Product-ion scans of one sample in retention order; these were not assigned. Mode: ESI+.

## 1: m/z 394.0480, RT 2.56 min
121.078: 3396; 123.091: 8193; 153.049: 3266; 167.067: 936; 185.073: 962; 186.023: 1216; 232.090: 9999; 232.104: 1501; 266.081: 3547; 312.060: 1146

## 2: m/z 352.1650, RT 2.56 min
120.084: 454; 135.092: 324; 140.073: 470; 155.079: 324; 206.010: 787; 241.043: 349; 280.164: 9999; 280.180: 1468; 292.160: 980; 292.173: 734

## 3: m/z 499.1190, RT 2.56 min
191.030: 2690; 238.090: 7452; 278.046: 2060; 331.106: 9999; 333.152: 3382; 353.090: 3309; 435.876: 2157; 436.107: 2060; 450.178: 1912; 481.105: 1960

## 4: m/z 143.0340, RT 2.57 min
60.986: 2876; 82.053: 1138; 95.061: 9999; 96.061: 1230; 113.019: 2369; 117.062: 1415; 127.034: 3093; 127.053: 2347; 128.041: 6298; 128.050: 2473

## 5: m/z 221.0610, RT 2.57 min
131.072: 1560; 132.053: 1413; 132.069: 4033; 134.061: 1600; 160.063: 5883; 161.077: 5590; 177.065: 4331; 188.061: 2766; 205.059: 9999; 205.071: 2245

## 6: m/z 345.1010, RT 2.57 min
120.044: 1361; 132.045: 2180; 208.093: 1598; 216.078: 1402; 255.045: 1858; 259.119: 3715; 284.116: 9999; 284.127: 3237; 327.125: 8280; 327.143: 1720

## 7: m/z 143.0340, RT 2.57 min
84.965: 823; 95.057: 4558; 95.063: 9999; 96.068: 884; 113.017: 2098; 115.056: 1621; 127.034: 4299; 127.055: 900; 128.039: 3169; 128.046: 3391

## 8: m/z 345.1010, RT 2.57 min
86.109: 1124; 132.048: 2810; 155.071: 1213; 156.971: 1598; 242.098: 1745; 257.107: 2223; 259.120: 1361; 284.116: 3247; 285.115: 2130; 327.118: 9999

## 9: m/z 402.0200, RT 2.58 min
97.076: 9999; 99.091: 4863; 99.099: 3049; 130.058: 2075; 143.062: 2749; 162.025: 3916; 216.107: 1794; 226.026: 4306; 255.115: 2768; 274.053: 4189

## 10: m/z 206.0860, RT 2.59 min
79.050: 998; 105.046: 1149; 106.074: 1421; 113.023: 907; 120.083: 931; 124.040: 9999; 125.043: 1240; 147.061: 998; 160.121: 1119; 179.063: 817

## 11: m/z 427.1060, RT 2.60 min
103.004: 1034; 110.061: 725; 205.046: 1142; 217.026: 771; 264.970: 741; 265.080: 9999; 289.169: 2037; 301.075: 1049; 367.089: 1148; 367.102: 1799

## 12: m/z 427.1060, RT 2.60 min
204.043: 704; 205.049: 1089; 223.105: 627; 248.170: 616; 264.071: 605; 265.080: 9999; 265.094: 2455; 266.087: 1364; 367.096: 3245; 367.108: 3715

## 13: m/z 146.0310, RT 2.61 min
77.037: 6408; 77.044: 4656; 91.053: 9999; 91.059: 3191; 103.054: 2379; 104.048: 6527; 117.057: 7246; 118.063: 5035; 128.052: 3274; 128.059: 4924

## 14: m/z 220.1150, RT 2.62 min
92.056: 1339; 93.058: 2328; 120.954: 1019; 129.048: 873; 138.055: 9999; 148.962: 815; 157.038: 1551; 157.082: 815; 172.084: 873; 203.047: 1455

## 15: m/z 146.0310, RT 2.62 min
77.038: 7319; 78.038: 1744; 78.046: 1459; 91.054: 4787; 104.049: 6794; 117.060: 8322; 118.065: 9999; 128.049: 6548; 128.056: 3057; 129.055: 1174

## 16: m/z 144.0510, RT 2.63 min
77.038: 2438; 91.058: 4720; 103.058: 2274; 115.055: 9999; 117.056: 5797; 117.073: 3721; 118.063: 4123; 118.073: 2584; 127.052: 4796; 128.055: 9488

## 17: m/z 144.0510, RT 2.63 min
77.042: 1628; 91.053: 6060; 103.053: 1440; 115.055: 9916; 116.052: 1230; 118.064: 1895; 118.069: 1441; 127.056: 9999; 128.050: 6511; 142.065: 1338

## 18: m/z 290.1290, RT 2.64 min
96.044: 1755; 111.048: 5195; 128.075: 9999; 144.083: 3811; 145.085: 2346; 172.058: 4353; 172.068: 2001; 190.073: 1675; 254.139: 1716; 272.152: 4746

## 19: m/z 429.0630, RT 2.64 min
147.060: 449; 161.069: 877; 189.067: 9999; 190.068: 532; 207.077: 6884; 271.155: 449; 289.125: 449; 309.086: 605; 330.180: 660; 346.151: 1302

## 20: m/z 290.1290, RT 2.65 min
96.045: 2673; 111.049: 5663; 115.010: 3208; 126.058: 1341; 128.070: 7367; 144.986: 2378; 172.062: 9999; 173.067: 1433; 190.070: 1638; 272.147: 7128

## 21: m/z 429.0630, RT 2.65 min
131.089: 1150; 138.036: 1473; 161.072: 2420; 188.059: 1611; 189.064: 9999; 189.073: 2468; 190.069: 1018; 201.095: 1197; 207.084: 2101; 297.065: 1174

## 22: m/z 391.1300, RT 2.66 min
209.088: 3875; 216.127: 6070; 223.984: 4263; 229.165: 6718; 230.138: 9999; 231.049: 4255; 245.095: 6458; 268.071: 3875; 292.134: 5425; 317.116: 4781

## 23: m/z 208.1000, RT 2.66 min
84.957: 3991; 84.962: 9999; 107.072: 1321; 107.079: 1135; 119.070: 542; 120.078: 991; 133.096: 911; 155.074: 784; 162.127: 842; 166.962: 830

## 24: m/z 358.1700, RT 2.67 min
70.064: 931; 70.067: 1882; 104.110: 2903; 148.062: 820; 157.097: 908; 170.038: 1329; 181.087: 1036; 216.150: 1794; 245.114: 9999; 251.184: 798

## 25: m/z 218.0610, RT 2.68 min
136.058: 312; 158.047: 1052; 158.059: 377; 159.055: 312; 186.043: 9999; 187.054: 907; 201.067: 3388; 202.065: 334

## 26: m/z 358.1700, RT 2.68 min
70.065: 2722; 70.071: 1377; 86.101: 1308; 148.058: 1204; 217.046: 1649; 220.059: 1283; 245.115: 9999; 259.112: 1308; 289.131: 1492; 358.175: 1767

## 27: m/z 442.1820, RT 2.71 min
110.080: 433; 169.138: 719; 187.146: 433; 190.101: 770; 195.075: 445; 221.077: 8036; 221.086: 9999; 222.086: 734; 225.176: 734; 305.189: 553

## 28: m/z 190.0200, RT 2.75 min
89.037: 792; 107.018: 652; 116.049: 4624; 117.056: 687; 135.090: 466; 144.046: 9999; 145.050: 1176; 148.870: 407; 149.032: 361; 150.061: 361

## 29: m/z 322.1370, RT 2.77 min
120.084: 9999; 145.013: 3957; 145.022: 5810; 149.050: 1236; 180.124: 1899; 181.133: 1474; 189.042: 3315; 233.068: 6118; 277.098: 3979; 286.125: 1146

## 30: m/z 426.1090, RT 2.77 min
145.052: 1252; 147.047: 1553; 156.079: 3130; 201.070: 9999; 202.077: 1227; 207.065: 1302; 216.093: 1277; 230.087: 2829; 231.097: 1477; 362.010: 1979

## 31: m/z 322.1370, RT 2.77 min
82.987: 1154; 109.037: 2049; 120.081: 6201; 120.089: 1402; 126.098: 1225; 137.110: 1319; 145.019: 7704; 189.044: 9999; 233.072: 6298; 277.097: 3086

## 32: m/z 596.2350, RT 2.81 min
214.142: 1802; 214.149: 3457; 232.154: 3501; 373.036: 1173; 388.197: 1146; 388.212: 1200; 578.245: 9999; 578.272: 2688; 579.250: 2019; 596.227: 1200

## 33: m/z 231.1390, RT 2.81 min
72.080: 9999; 72.087: 2534; 130.068: 902; 132.081: 1337; 134.968: 886; 142.067: 500; 158.094: 709; 188.148: 902; 190.056: 500; 214.106: 580

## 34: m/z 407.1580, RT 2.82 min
116.091: 3935; 122.059: 4041; 156.079: 5106; 191.117: 4681; 225.115: 5318; 263.997: 4041; 265.147: 5852; 287.148: 6064; 320.114: 6383; 390.181: 9999

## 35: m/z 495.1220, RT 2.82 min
185.099: 3273; 217.064: 9999; 217.081: 3817; 217.136: 3817; 255.111: 4181; 309.305: 3909; 315.046: 3636; 333.082: 4000; 333.100: 3636; 468.221: 3728

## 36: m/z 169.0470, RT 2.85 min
68.998: 777; 115.056: 9999; 128.054: 741; 128.065: 652; 128.071: 415; 140.047: 741; 141.058: 416; 142.074: 723; 144.079: 687; 166.157: 597

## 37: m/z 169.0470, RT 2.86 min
68.985: 529; 81.071: 801; 89.041: 835; 115.055: 9999; 140.057: 801; 142.020: 477; 142.058: 1091; 150.004: 546; 151.088: 563; 167.062: 460

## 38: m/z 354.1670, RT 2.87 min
108.080: 430; 145.037: 489; 177.057: 859; 221.082: 9999; 222.091: 870; 230.928: 492; 268.083: 336; 273.098: 391; 295.113: 1207; 295.122: 2218

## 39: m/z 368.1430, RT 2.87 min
145.029: 1161; 191.083: 1260; 192.039: 1736; 219.069: 1952; 220.075: 1556; 221.081: 9613; 227.105: 1655; 309.096: 9999; 309.114: 3913; 310.101: 1750

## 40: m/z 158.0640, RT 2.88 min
91.056: 1198; 115.054: 6177; 116.056: 1008; 117.062: 354; 118.067: 400; 142.065: 799; 143.073: 9999; 144.077: 497; 156.081: 747

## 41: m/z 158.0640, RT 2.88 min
91.053: 1494; 91.061: 542; 115.055: 5996; 116.051: 496; 116.062: 1179; 130.064: 564; 142.066: 1793; 143.073: 9999; 144.079: 1027; 156.083: 515

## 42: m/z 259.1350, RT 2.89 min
96.082: 1211; 98.098: 998; 114.086: 4204; 114.093: 9999; 129.073: 1022; 132.971: 1897; 175.036: 1092; 176.971: 1022; 213.066: 1861; 224.167: 879

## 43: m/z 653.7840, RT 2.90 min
129.113: 2573; 315.179: 1481; 430.284: 2254; 431.285: 935; 494.760: 839; 526.740: 826; 621.807: 4675; 622.297: 1219; 622.803: 935; 653.792: 9999

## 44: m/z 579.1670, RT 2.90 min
127.042: 3322; 210.994: 9999; 211.004: 2818; 490.139: 2214; 491.148: 2689; 518.255: 2582; 519.155: 2003; 521.154: 2266; 521.178: 2056; 561.172: 2794

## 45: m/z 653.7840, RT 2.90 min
181.093: 3999; 258.112: 3635; 430.288: 3909; 550.766: 5363; 559.785: 3819; 616.288: 4452; 621.803: 9999; 622.292: 3999; 622.803: 6454; 637.223: 3635

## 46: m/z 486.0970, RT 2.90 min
97.080: 5029; 99.100: 2065; 129.046: 4909; 189.079: 3174; 219.156: 2246; 324.145: 1976; 358.127: 4760; 359.136: 2607; 422.121: 9999; 423.129: 4130

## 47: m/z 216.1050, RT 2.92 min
79.051: 3697; 81.073: 3590; 98.097: 4094; 106.073: 4180; 107.073: 9999; 107.081: 5021; 108.084: 8085; 120.081: 4660; 198.135: 3744; 202.182: 3912

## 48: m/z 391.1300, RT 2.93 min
245.100: 9999; 246.104: 566

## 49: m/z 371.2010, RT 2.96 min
129.102: 9999; 129.115: 3369; 130.030: 2961; 130.116: 1052; 147.110: 1588; 193.128: 1244; 196.145: 1159; 222.121: 3820; 227.177: 1695; 240.137: 1308

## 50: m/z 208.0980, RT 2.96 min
84.961: 9999; 92.055: 568; 105.033: 3571; 105.041: 1286; 106.042: 870; 117.022: 491; 120.962: 767; 121.064: 491; 149.059: 1557; 149.067: 467

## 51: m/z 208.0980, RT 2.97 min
78.032: 372; 84.960: 9999; 85.012: 414; 87.030: 323; 105.035: 4489; 149.057: 1495

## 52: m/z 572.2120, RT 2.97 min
204.064: 907; 212.063: 2263; 242.090: 9999; 261.073: 785; 285.096: 681; 315.119: 3635; 388.146: 1943; 388.161: 741; 389.152: 632; 483.179: 1047

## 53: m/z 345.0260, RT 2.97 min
84.044: 7051; 97.074: 6231; 97.082: 5436; 123.040: 5641; 141.101: 5513; 143.066: 7924; 227.906: 7306; 240.086: 9999; 249.129: 5513; 327.185: 7950

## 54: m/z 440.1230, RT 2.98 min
188.066: 595; 215.082: 9999; 216.083: 459; 216.091: 764; 219.994: 437; 232.114: 558; 244.114: 1097; 278.097: 903; 308.166: 493; 335.218: 437

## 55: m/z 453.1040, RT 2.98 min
70.067: 766; 84.964: 713; 132.047: 748; 201.007: 779; 234.138: 801; 238.043: 1044; 249.019: 731; 261.064: 9999; 307.068: 3266; 307.082: 1294

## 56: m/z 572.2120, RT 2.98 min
204.063: 584; 212.063: 2744; 242.092: 9999; 243.104: 399; 261.075: 460; 285.096: 856; 315.121: 6176; 388.149: 2351; 389.155: 401; 483.182: 1079

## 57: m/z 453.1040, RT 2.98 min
124.043: 1472; 171.005: 1008; 196.071: 1008; 232.103: 1163; 243.070: 1421; 250.124: 1550; 261.064: 9999; 261.077: 2759; 376.094: 1085; 380.206: 1085

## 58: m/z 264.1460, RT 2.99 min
101.060: 3903; 110.979: 4094; 120.082: 9999; 164.085: 3069; 167.085: 1746; 178.077: 2286; 182.996: 2254; 201.007: 3080; 205.096: 2159; 218.132: 2190

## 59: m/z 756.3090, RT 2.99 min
242.097: 2549; 261.050: 1206; 315.131: 999; 388.148: 9999; 388.660: 2108; 389.141: 1980; 540.194: 992; 572.225: 1576; 572.712: 1206; 572.734: 2003

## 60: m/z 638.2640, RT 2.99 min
191.100: 522; 221.081: 9999; 222.083: 463; 265.084: 427; 331.087: 1045; 367.015: 511; 493.750: 463; 579.203: 8853; 579.225: 2076; 580.216: 2588

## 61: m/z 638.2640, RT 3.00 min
133.067: 462; 221.081: 9999; 221.092: 3278; 222.083: 743; 317.136: 417; 578.246: 484; 579.209: 6772; 579.227: 3432; 580.216: 3186; 618.207: 405

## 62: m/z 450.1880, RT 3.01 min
70.066: 743; 104.104: 594; 151.038: 1162; 195.067: 9999; 196.073: 2162; 250.983: 514; 267.177: 608; 392.158: 1014; 393.137: 878; 410.109: 540

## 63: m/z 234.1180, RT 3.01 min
107.064: 1268; 111.080: 1544; 152.078: 2213; 158.097: 9999; 159.099: 2052; 160.079: 1844; 160.116: 1268; 170.007: 1498; 198.129: 1590; 216.138: 7743

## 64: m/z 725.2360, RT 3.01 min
201.044: 3933; 229.113: 4591; 296.154: 4098; 423.973: 3933; 447.153: 9999; 558.203: 4591; 575.248: 4424; 579.189: 8522; 665.235: 4753; 699.205: 8847

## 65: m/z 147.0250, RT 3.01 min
66.045: 980; 92.049: 6616; 102.034: 4609; 102.039: 1755; 104.047: 1344; 104.053: 1180; 105.957: 1030; 129.046: 1765; 130.029: 9999; 133.087: 1177

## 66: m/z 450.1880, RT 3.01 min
151.042: 732; 195.068: 9999; 199.182: 627; 251.149: 836; 291.004: 906; 294.023: 610; 361.123: 644; 387.228: 923; 391.240: 697; 450.183: 1550

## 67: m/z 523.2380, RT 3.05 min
74.062: 864; 128.109: 1444; 172.079: 668; 173.128: 9999; 173.140: 3415; 174.133: 701; 214.024: 685; 231.067: 685; 252.042: 767; 317.095: 1369

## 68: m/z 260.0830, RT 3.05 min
81.059: 1632; 114.037: 9999; 116.054: 2293; 151.093: 1407; 155.077: 1604; 164.144: 1492; 168.079: 2154; 168.087: 1451; 182.097: 1278; 196.120: 9652

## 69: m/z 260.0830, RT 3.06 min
99.049: 1215; 114.039: 9999; 118.925: 1313; 139.050: 1431; 168.088: 2107; 182.103: 1887; 188.110: 1235; 196.114: 2088; 196.125: 2739; 245.054: 2136

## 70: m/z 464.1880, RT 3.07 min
98.067: 646; 151.034: 514; 151.042: 985; 168.081: 814; 183.089: 443; 195.066: 9999; 196.066: 1171; 276.006: 610; 393.247: 1185; 433.233: 467

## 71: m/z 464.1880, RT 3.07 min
139.061: 449; 151.036: 918; 195.066: 9999; 196.068: 449; 214.092: 430; 220.076: 459; 254.145: 402; 393.250: 1778; 405.155: 440; 406.063: 478

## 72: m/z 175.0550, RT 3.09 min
77.042: 1111; 93.062: 1824; 97.071: 1367; 105.057: 2185; 116.985: 1083; 132.067: 1567; 133.058: 1795; 160.062: 9999; 160.070: 5952; 161.066: 1367

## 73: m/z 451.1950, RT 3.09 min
179.057: 5098; 193.130: 4705; 200.974: 6864; 203.141: 6472; 233.027: 7649; 253.094: 5294; 280.213: 4901; 305.067: 7061; 389.210: 9999; 395.225: 5294

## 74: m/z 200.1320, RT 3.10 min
89.018: 1533; 89.942: 1503; 96.965: 1297; 103.044: 906; 112.110: 2790; 158.047: 5463; 158.056: 1051; 173.075: 981; 186.043: 9999; 186.063: 1074

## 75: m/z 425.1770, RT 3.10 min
153.061: 839; 206.070: 1177; 249.070: 1704; 249.083: 1655; 263.102: 920; 321.157: 852; 335.164: 892; 335.174: 2968; 336.182: 9999; 337.186: 4167

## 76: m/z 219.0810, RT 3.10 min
145.048: 3584; 146.062: 2514; 148.074: 1634; 159.036: 2101; 160.064: 1761; 173.072: 2082; 174.079: 1399; 187.086: 9999; 202.048: 1749; 204.101: 1461

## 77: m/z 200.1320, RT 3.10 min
55.057: 1395; 55.938: 966; 112.113: 3010; 115.052: 525; 116.929: 680; 117.939: 537; 124.894: 501; 158.048: 6523; 158.059: 1209; 186.045: 9999

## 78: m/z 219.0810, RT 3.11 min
138.095: 3313; 146.059: 5986; 148.074: 4155; 173.075: 3420; 174.078: 3603; 187.091: 9999; 188.091: 2413; 202.048: 2423; 202.055: 5820; 204.093: 5009

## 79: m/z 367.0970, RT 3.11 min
140.078: 1107; 145.016: 1180; 189.047: 2142; 231.056: 1252; 233.074: 9999; 254.123: 1760; 277.096: 6244; 321.113: 1553; 321.124: 4201; 322.134: 1216

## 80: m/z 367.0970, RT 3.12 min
145.015: 1703; 145.024: 1181; 189.044: 1107; 215.057: 1068; 233.070: 9999; 233.088: 2350; 259.093: 2546; 277.096: 4890; 321.120: 4990; 321.140: 2199

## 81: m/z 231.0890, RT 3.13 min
117.054: 1017; 147.066: 1002; 158.057: 1155; 160.073: 1415; 160.082: 1029; 173.045: 2202; 188.074: 9999; 200.057: 1816; 200.066: 1029; 215.084: 2888

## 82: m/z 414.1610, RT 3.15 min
104.111: 1979; 129.067: 907; 137.059: 825; 184.074: 9999; 196.114: 1072; 214.100: 1044; 241.193: 852; 290.160: 989; 310.124: 934; 411.961: 934

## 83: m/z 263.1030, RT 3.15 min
70.066: 1155; 103.057: 1377; 116.072: 2507; 116.084: 380; 120.081: 9999; 120.087: 3235; 126.039: 555; 220.110: 437; 246.128: 532; 246.139: 914

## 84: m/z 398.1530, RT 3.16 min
165.063: 1455; 204.079: 4397; 204.089: 2497; 205.058: 1970; 224.147: 1816; 250.086: 6054; 251.089: 5908; 255.103: 2284; 339.109: 9999; 340.101: 1621

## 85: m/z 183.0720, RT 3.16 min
56.946: 1421; 69.031: 917; 83.069: 976; 95.067: 887; 97.971: 9999; 100.935: 1852; 100.959: 1095; 100.967: 2800; 107.068: 1213; 112.116: 1243

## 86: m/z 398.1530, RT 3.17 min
178.062: 2125; 178.075: 1138; 204.076: 2142; 205.055: 1354; 232.076: 618; 250.086: 5004; 251.093: 6074; 252.095: 740; 339.108: 9999; 340.115: 493

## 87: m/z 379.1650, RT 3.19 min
176.154: 4086; 216.981: 5269; 245.131: 3655; 261.079: 6235; 266.184: 9999; 278.778: 4086; 304.136: 3764; 319.176: 3764; 364.151: 7205; 379.162: 4513

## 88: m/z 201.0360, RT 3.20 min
112.110: 1226; 128.056: 1368; 130.025: 1240; 130.031: 2315; 130.068: 1540; 146.060: 5253; 156.046: 9999; 173.068: 3664; 173.077: 2389; 183.057: 2893

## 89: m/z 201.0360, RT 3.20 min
104.059: 1514; 130.028: 3818; 130.068: 1406; 146.057: 3220; 146.065: 2561; 146.070: 2076; 156.044: 9999; 173.072: 1875; 183.054: 2362; 183.069: 2344

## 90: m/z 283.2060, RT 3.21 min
100.110: 1348; 106.068: 976; 112.108: 1723; 112.116: 9999; 136.121: 1228; 139.058: 740; 140.144: 757; 209.083: 807; 213.892: 807; 238.121: 3498

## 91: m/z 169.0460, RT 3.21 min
82.081: 698; 86.960: 422; 115.056: 9999; 116.056: 863; 116.063: 428; 140.062: 414; 141.059: 383; 142.064: 1676; 142.075: 394; 167.061: 368

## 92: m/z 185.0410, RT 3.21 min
84.961: 862; 98.964: 895; 113.039: 509; 115.057: 468; 130.066: 549; 140.050: 6215; 140.058: 1191; 141.058: 777; 167.062: 9999; 168.063: 1119

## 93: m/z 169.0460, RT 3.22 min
111.011: 590; 115.055: 9999; 140.048: 349; 142.064: 1254; 142.073: 702

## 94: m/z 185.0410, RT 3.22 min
84.957: 768; 84.964: 1083; 130.065: 504; 140.049: 4204; 141.061: 961; 145.048: 330; 157.081: 383; 167.061: 9999; 168.063: 995; 168.072: 338

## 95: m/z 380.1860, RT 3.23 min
95.057: 4128; 113.077: 8475; 175.097: 4890; 260.065: 4348; 266.181: 9999; 266.195: 6194; 281.165: 5216; 290.149: 6519; 306.168: 4454; 311.993: 4348

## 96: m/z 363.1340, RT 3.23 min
131.050: 2016; 132.109: 4163; 216.087: 5320; 217.100: 1845; 267.134: 1930; 275.115: 2853; 288.116: 2016; 317.100: 2489; 317.154: 3646; 319.140: 9999

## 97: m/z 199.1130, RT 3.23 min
55.939: 2739; 96.964: 4265; 116.980: 4030; 117.932: 2071; 140.044: 3974; 154.060: 2004; 157.073: 1950; 157.089: 9999; 157.096: 4155; 158.097: 4709

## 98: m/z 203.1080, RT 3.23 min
82.051: 3369; 82.069: 5473; 91.054: 4211; 121.034: 5683; 122.073: 7577; 125.123: 5790; 146.096: 9999; 160.110: 8315; 162.124: 5341; 176.113: 5893

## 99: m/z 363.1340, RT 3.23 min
123.055: 7960; 159.086: 5740; 189.099: 5974; 204.077: 5034; 216.087: 9999; 231.087: 6324; 261.127: 5034; 261.146: 5618; 319.140: 8937; 320.137: 4567

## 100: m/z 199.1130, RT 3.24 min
72.937: 2344; 72.985: 1206; 96.962: 2912; 115.062: 1219; 116.930: 1813; 116.977: 2235; 127.057: 1344; 154.067: 1075; 157.088: 9999; 158.097: 2219

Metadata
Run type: blank
Data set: CoverCrop RootExudates LCMS/MS DDA
